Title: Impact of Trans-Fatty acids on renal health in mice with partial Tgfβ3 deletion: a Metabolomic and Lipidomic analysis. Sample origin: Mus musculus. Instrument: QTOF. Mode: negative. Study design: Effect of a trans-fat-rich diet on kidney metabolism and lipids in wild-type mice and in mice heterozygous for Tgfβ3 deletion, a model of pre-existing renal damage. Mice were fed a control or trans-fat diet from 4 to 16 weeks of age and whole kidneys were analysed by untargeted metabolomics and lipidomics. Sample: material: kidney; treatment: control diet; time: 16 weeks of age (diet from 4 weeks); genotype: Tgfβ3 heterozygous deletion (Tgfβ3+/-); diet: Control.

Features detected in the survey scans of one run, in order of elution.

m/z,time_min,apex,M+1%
202.943,29.78,1.9e3,-
203.943,29.80,9.6e2,-
213.917,29.81,1.1e3,-
196.922,29.83,1.1e3,-
806.980,29.86,1.2e3,-
117.018,29.86,1.0e3,-
160.976,29.88,2.1e3,-
180.903,29.88,1.8e3,-
322.889,29.88,1.1e3,-
135.902,29.89,2.5e3,-
458.001,29.89,1.9e3,-
202.941,29.89,1.7e3,-
95.952,29.89,9.5e2,-
254.936,29.91,1.7e3,-
988.930,29.94,2.2e3,-
532.018,29.96,1.4e3,-
116.986,29.96,1.2e3,-
200.984,29.98,1.2e3,-
272.959,29.98,9.6e2,-
538.961,29.99,1.7e3,-
152.901,29.99,1.1e3,-
439.887,29.99,9.5e2,-
191.948,30.03,2.0e3,-
147.011,30.03,1.1e3,-
231.935,30.06,1.5e3,-
374.955,30.06,1.3e3,-
524.975,30.06,9.5e2,-
202.940,30.08,1.7e3,-
147.963,30.09,1.3e3,-
187.946,30.09,1.2e3,-
129.867,30.11,1.3e3,-
222.950,30.11,1.0e3,-
266.151,30.11,1.0e3,-
188.946,30.13,1.6e3,-
157.933,30.13,1.0e3,-
91.022,30.13,1.0e3,-
305.913,30.13,9.8e2,-
299.934,30.14,1.7e3,-
180.904,30.16,1.8e3,-
226.996,30.16,1.1e3,-
